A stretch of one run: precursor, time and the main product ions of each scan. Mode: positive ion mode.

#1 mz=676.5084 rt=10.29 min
99.083 3
115.111 4
117.092 14
173.157 4
175.135 6
233.176 4
234.181 2
268.880 2
286.889 3
288.886 4
337.108 49
338.109 5
365.140 100
366.143 16

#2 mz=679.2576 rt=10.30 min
117.093 12
135.103 2
173.156 4
175.135 7
233.178 2
288.885 2
337.108 50
338.111 7
365.139 100
366.144 22
367.148 3
677.415 5

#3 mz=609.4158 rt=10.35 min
115.078 1
155.080 1
158.906 1
174.075 2
175.074 1
175.094 1
175.135 1
203.098 2
209.035 1
232.113 1
233.174 1
249.067 1
261.138 1
262.130 1
409.260 1
438.808 1
447.302 2
467.307 1
496.321 1
505.340 1
525.863 1
554.374 1
563.386 2
597.319 1
609.415 100

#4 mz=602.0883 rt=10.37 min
115.077 40
117.091 47
175.135 35
186.127 37
233.176 27
313.203 27
331.214 26
342.220 26
351.226 38
371.242 35
379.242 29
380.250 70
380.750 29
387.238 35
389.253 72
390.259 19
409.271 74
409.774 19
429.288 23
437.285 23
438.291 88
438.794 36
445.281 29
447.296 100
448.305 25
467.315 75
467.817 33
487.325 22
496.331 31
496.840 21
503.326 21
505.340 52
506.342 18
525.351 32
525.860 22
563.380 33

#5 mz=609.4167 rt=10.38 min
115.073 1
117.092 1
155.082 1
157.108 1
174.074 2
175.069 1
175.137 1
203.094 2
209.036 1
232.118 2
233.110 1
249.064 2
371.245 1
389.253 1
409.270 1
438.287 1
438.796 1
447.295 2
467.308 1
467.810 1
503.327 1
505.342 1
609.417 100

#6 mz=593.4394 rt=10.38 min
79.064 19
87.044 39
97.064 10
99.080 34
108.086 100
115.076 50
117.092 79
137.107 48
157.123 52
166.129 34
175.135 51
186.125 9
195.150 14
215.165 10
233.175 46
255.160 11
291.217 9
313.202 18
331.213 16
371.245 22
387.236 18
389.257 53
429.283 12
445.284 24
447.297 75
448.301 20
487.318 16
503.321 15
505.340 52
506.338 19
561.363 16
563.381 60
590.072 52
590.402 58
590.739 31
591.063 12

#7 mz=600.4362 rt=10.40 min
115.075 18
117.090 55
157.105 26
175.134 45
186.126 25
313.204 31
331.214 28
342.221 30
351.230 33
351.730 30
371.245 32
380.250 69
380.751 46
387.237 20
389.256 92
390.254 21
400.266 18
409.270 93
409.771 45
429.286 24
438.291 97
438.792 33
445.281 26
447.297 100
448.299 24
466.303 20
467.314 80
467.818 31
496.334 43
496.838 29
503.318 19
505.337 60
506.340 19
525.353 37
525.857 21
563.383 39

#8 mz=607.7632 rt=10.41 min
115.078 35
117.092 44
155.080 36
157.120 23
174.074 100
175.068 34
203.095 99
204.092 44
232.117 95
233.114 27
249.065 33
251.060 25
261.138 44
290.161 24
313.201 40
365.150 25
389.254 69
409.269 29
423.197 23
438.289 26
447.297 64
467.325 23
496.335 32
505.338 55
525.351 22
554.374 26
563.388 41

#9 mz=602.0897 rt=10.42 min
117.091 42
157.105 20
175.134 35
186.125 27
233.175 19
313.202 23
331.214 27
342.223 23
351.229 46
351.732 20
371.245 35
380.249 72
380.752 25
387.240 18
389.254 75
390.257 16
409.270 95
409.774 41
429.284 16
437.284 17
438.293 81
438.794 36
445.281 18
447.297 100
448.303 23
466.308 17
467.311 70
467.814 43
496.333 43
496.839 28
503.320 20
505.338 66
525.354 37
525.856 15
563.382 30
583.394 15

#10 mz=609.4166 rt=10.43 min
115.074 1
117.091 1
155.081 1
157.108 1
174.074 2
175.072 1
203.096 2
204.094 1
232.116 1
233.112 1
247.049 1
249.069 1
261.137 1
307.110 1
313.199 1
331.208 1
371.243 1
389.251 1
409.274 1
438.293 1
447.297 2
467.312 1
481.235 1
505.340 2
506.349 1
539.271 1
563.385 2
564.384 1
597.321 1
609.416 100

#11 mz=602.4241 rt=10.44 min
115.076 17
117.092 50
157.105 28
174.075 20
175.134 27
186.125 20
203.097 17
313.201 27
322.207 16
331.211 25
342.224 18
351.228 46
371.244 29
380.250 77
380.750 28
389.253 82
390.258 20
400.264 18
409.271 95
409.772 28
429.287 31
437.283 20
438.292 69
438.795 39
445.281 17
447.296 100
448.302 27
467.313 83
467.816 35
496.331 36
496.835 24
503.324 18
505.339 49
525.354 36
545.370 17
563.383 40

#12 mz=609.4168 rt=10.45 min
117.093 1
155.079 1
174.073 2
175.072 1
175.133 1
203.094 1
232.117 1
233.113 1
233.182 1
249.065 1
261.133 1
307.108 1
313.202 1
331.214 1
371.248 1
389.258 1
409.268 1
423.192 1
438.296 1
447.298 2
467.313 1
481.237 1
496.338 1
503.327 1
505.337 2
506.342 1
525.366 1
539.280 1
554.374 1
563.383 1
609.417 100

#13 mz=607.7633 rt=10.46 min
117.092 35
155.079 30
157.106 22
157.125 23
174.073 100
175.070 38
175.136 35
203.094 80
204.094 36
232.115 80
233.113 34
249.067 47
261.140 34
290.158 22
305.095 22
307.108 22
351.226 23
371.245 21
389.256 51
409.269 62
438.288 41
447.297 53
467.313 36
505.337 61
563.380 60
597.318 23

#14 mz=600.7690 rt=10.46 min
99.080 14
115.076 19
117.092 46
157.107 19
175.134 28
186.126 26
215.146 16
233.178 21
313.201 32
331.215 29
342.221 20
351.229 43
371.244 39
380.250 64
380.754 18
389.255 71
390.257 16
409.269 80
409.770 35
429.284 15
438.291 76
438.795 53
439.295 17
447.298 100
448.301 19
467.313 74
467.815 37
487.330 16
496.335 59
496.837 25
503.324 15
505.339 57
506.342 15
525.351 33
563.383 33
583.396 21

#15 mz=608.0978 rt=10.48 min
115.076 24
117.093 49
154.062 20
155.078 38
174.074 100
175.072 41
175.134 21
203.097 52
204.093 36
232.116 75
233.111 27
233.177 24
247.049 20
249.062 31
251.055 19
261.138 63
307.110 29
313.199 28
328.188 20
365.146 23
371.249 30
380.250 34
389.253 47
409.272 29
438.288 22
447.295 46
467.814 27
481.235 22
505.338 49
563.383 43
597.318 25

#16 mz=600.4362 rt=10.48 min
115.074 13
117.092 44
157.104 28
175.135 36
186.125 26
233.178 14
313.200 30
322.207 19
331.214 33
342.221 16
351.228 41
351.732 14
371.244 29
380.249 60
380.748 23
389.256 69
400.264 22
409.270 90
409.771 32
429.285 13
438.291 81
438.790 33
445.281 14
447.297 100
448.298 20
467.312 61
467.816 42
496.334 36
496.834 24
503.323 16
505.337 52
525.351 21
525.859 16
545.373 13
554.375 18
563.383 29

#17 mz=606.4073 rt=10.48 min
99.080 37
117.090 60
155.082 67
157.121 23
174.075 65
175.071 32
175.138 51
183.081 25
203.095 100
204.091 23
232.115 51
249.063 31
261.136 71
313.204 29
331.214 33
365.148 23
380.251 55
380.751 22
387.240 23
389.251 54
409.270 67
409.761 35
429.296 26
438.289 46
438.793 57
447.295 82
448.296 32
467.322 28
467.814 28
468.319 24
481.237 28
487.328 24
505.350 46
525.351 26
563.381 39

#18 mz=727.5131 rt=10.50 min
173.158 2
727.513 100

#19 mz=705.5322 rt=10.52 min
108.084 4
115.110 5
117.092 10
173.156 6
175.134 6
365.138 100
366.140 18

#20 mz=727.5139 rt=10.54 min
115.113 3
173.154 3
727.514 100

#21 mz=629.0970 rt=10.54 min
115.075 2
117.089 2
203.095 2
204.093 2
232.115 2
249.068 1
286.885 3
291.154 1
331.213 1
380.246 3
387.237 1
389.260 1
445.283 1
447.296 2
467.311 2
505.338 1
563.382 2
564.379 1
621.427 2
622.438 1
627.429 2
629.099 100

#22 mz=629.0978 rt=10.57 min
59.051 1
115.077 1
117.091 2
174.073 1
175.126 1
186.124 1
203.093 1
232.114 1
233.113 1
233.174 1
262.133 1
313.203 1
331.214 1
380.250 1
389.257 2
409.276 1
409.772 1
438.290 1
438.793 1
447.294 2
467.317 1
505.334 2
563.386 2
564.382 1
583.391 1
621.427 1
627.413 1
629.098 100

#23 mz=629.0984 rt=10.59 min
117.094 1
155.079 1
174.072 1
203.096 1
204.090 1
233.176 1
249.064 1
261.138 1
313.204 1
357.205 1
371.244 1
380.247 1
389.259 3
409.273 1
409.770 1
438.290 2
445.278 1
447.297 2
448.306 1
467.310 1
496.333 1
503.335 1
505.337 1
506.344 1
561.361 1
563.386 1
564.385 1
621.430 2
629.098 100

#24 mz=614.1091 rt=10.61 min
79.063 13
81.030 16
87.043 35
99.081 29
101.096 12
108.086 92
115.076 40
117.091 100
118.096 10
137.108 54
157.124 52
166.129 47
175.134 79
176.136 13
177.119 11
186.126 27
195.151 19
215.161 11
233.176 32
255.157 10
291.220 20
313.201 21
331.210 25
371.243 18
387.241 14
389.254 66
429.286 18
445.283 14
447.298 57
448.301 21
487.331 15
505.338 54
506.340 15
561.364 12
563.383 49
564.388 15

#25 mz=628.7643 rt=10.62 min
117.092 1
155.079 1
174.071 1
175.071 1
175.136 1
186.126 1
203.095 1
204.092 1
232.114 1
233.114 1
249.064 1
261.140 1
262.138 1
380.249 1
380.752 1
389.254 2
409.263 1
438.293 2
447.295 2
467.310 1
481.231 1
496.331 1
505.341 2
563.380 1
621.421 2
622.432 1
628.763 100

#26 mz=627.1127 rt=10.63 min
99.079 27
117.092 22
155.081 23
174.074 32
175.134 17
203.093 30
232.117 49
249.067 21
273.191 17
313.204 17
331.215 21
351.228 34
371.243 15
380.253 35
389.255 44
409.271 32
429.287 20
438.293 40
438.791 17
447.299 49
448.299 18
467.312 38
496.339 25
496.829 20
505.336 42
525.858 17
563.390 43
621.423 50
623.034 20
624.034 100

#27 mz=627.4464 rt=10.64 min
117.092 42
155.078 35
174.073 50
175.133 35
203.095 52
204.092 26
232.116 64
249.068 23
261.138 44
313.200 34
371.239 26
380.248 40
389.257 55
390.257 26
409.270 52
438.292 50
438.800 22
447.296 69
448.300 23
467.308 29
496.334 40
505.341 58
525.358 29
563.381 52
564.388 33
621.422 45
622.423 23
624.036 100
625.043 21

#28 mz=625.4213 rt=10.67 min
389.256 2
393.974 2
409.270 2
447.295 3
455.992 3
475.998 3
477.993 5
540.010 11
541.011 3
558.020 4
622.033 100
623.035 24

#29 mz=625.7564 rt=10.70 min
117.092 3
174.074 4
175.133 3
203.094 4
232.117 4
342.224 2
351.226 2
380.249 5
380.749 3
389.254 7
393.976 4
409.271 6
409.772 3
415.978 3
438.291 4
438.796 4
447.297 9
455.989 4
467.310 5
467.814 3
475.996 4
476.999 2
477.993 9
478.994 4
496.334 3
496.834 4
505.341 6
540.009 16
541.011 9
558.018 5
563.379 4
621.426 6
622.034 92
623.036 100
623.380 5
624.039 15

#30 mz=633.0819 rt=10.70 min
117.089 2
174.073 3
175.069 2
209.032 2
286.889 3
288.883 2
365.149 2
447.298 3
505.336 2
621.417 4
628.760 3
629.095 12
629.434 74
629.767 100
630.101 36
630.435 11
630.772 5

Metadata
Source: Homo sapiens
Acquired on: maXis
Preparation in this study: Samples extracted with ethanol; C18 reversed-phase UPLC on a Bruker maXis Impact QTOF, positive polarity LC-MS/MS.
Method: C18 RP-UPLC maXis Impact positive mode
Clinical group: healthy late preterm infant
Material: skin swab
